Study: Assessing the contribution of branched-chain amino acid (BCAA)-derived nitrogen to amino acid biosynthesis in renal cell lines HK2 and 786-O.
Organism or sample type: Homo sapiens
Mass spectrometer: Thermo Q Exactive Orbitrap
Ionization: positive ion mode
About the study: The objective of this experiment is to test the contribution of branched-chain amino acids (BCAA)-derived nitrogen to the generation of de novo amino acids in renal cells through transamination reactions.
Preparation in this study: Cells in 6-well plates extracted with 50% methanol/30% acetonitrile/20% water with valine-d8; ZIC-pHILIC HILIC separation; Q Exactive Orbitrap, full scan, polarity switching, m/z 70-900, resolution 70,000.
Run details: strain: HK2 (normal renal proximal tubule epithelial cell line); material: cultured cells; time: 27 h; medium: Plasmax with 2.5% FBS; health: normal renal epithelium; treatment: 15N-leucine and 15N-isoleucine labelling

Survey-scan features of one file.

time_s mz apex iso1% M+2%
629 304.161 2.5e5 - -
629 377.202 2.5e5 - -
629 100.021 2.2e5 - -
629 212.178 1.8e5 - -
630 162.021 7.3e5 - -
630 76.019 5.0e5 - -
630 366.143 4.8e5 - -
630 212.052 4.0e5 - -
630 290.079 3.1e5 - -
630 77.271 1.2e5 - -
631 638.153 9.7e5 30 -
631 77.021 6.4e5 - -
631 501.166 5.9e5 - -
631 291.063 5.5e5 - -
631 659.136 5.0e5 68 -
631 313.174 3.0e5 - -
631 389.176 2.9e5 - -
631 130.033 2.8e5 - -
631 234.055 2.8e5 - -
631 323.143 2.2e5 - -
633 131.033 8.8e5 - -
633 76.020 7.1e5 - -
633 130.044 5.8e5 - -
633 191.067 2.4e5 - -
633 107.047 1.4e5 - -
633 177.032 1.2e5 - -
634 148.108 9.1e5 - -
634 149.050 6.3e5 - -
634 245.058 6.1e5 - -
634 98.984 5.1e5 - -
634 261.154 3.5e5 - -
634 142.032 2.8e5 - -
634 260.221 2.8e5 - -
634 107.060 1.3e5 - -
634 85.039 1.3e5 - -
634 109.064 1.0e5 - -
635 107.053 3.3e5 - -
635 130.090 2.8e5 - -
635 204.133 2.7e5 - -
635 149.069 2.1e5 - -
636 148.051 8.1e5 - -
636 148.047 7.6e5 - -
636 189.086 5.2e5 - -
636 80.049 3.7e5 - -
636 493.090 1.4e5 - -
636 474.059 1.3e5 - -
638 170.042 6.8e5 - -
638 252.107 4.1e5 - -
638 85.028 4.0e5 - -
638 476.057 1.1e5 - -
639 212.083 8.0e5 - -
639 172.060 6.9e5 - -
639 227.033 5.0e5 - -
639 386.191 3.6e5 - -
639 125.070 3.1e5 - -
639 226.037 3.0e5 - -
639 308.140 2.8e5 - -
639 268.059 1.6e5 - -
639 361.170 1.5e5 - -
639 91.988 1.3e5 - -
640 192.024 7.7e5 - -
640 88.075 7.0e5 - -
640 193.021 1.3e5 - -
641 139.017 9.4e5 - -
641 149.008 2.4e5 - -
641 130.091 1.5e5 - -
643 686.095 9.4e5 35 -
643 428.035 6.7e5 - -
643 98.984 6.3e5 - -
643 215.093 4.4e5 - -
643 130.042 3.2e5 - -
643 233.076 2.2e5 - -
643 570.455 1.8e5 - -
644 212.086 7.4e5 - -
644 212.124 4.9e5 - -
644 523.145 3.1e5 - -
644 524.056 2.9e5 - -
644 360.143 2.5e5 - -
644 212.009 2.2e5 - -
644 540.445 1.1e5 - -
644 344.227 9.4e4 - -
645 254.018 4.1e5 - -
645 112.050 3.3e5 - -
645 158.081 2.5e5 - -
645 409.139 2.2e5 - -
645 217.059 2.1e5 - -
645 567.108 1.9e5 - -
646 272.171 5.9e5 - -
646 320.035 5.6e5 - -
646 244.165 4.0e5 - -
646 431.118 3.3e5 - -
646 453.099 3.0e5 - -
646 242.059 2.7e5 - -
646 195.002 2.7e5 - -
646 423.181 2.5e5 - -
646 173.020 2.4e5 - -
646 319.039 1.8e5 - -
646 392.286 1.8e5 - -
646 171.061 1.4e5 - -
648 213.093 6.3e5 - -
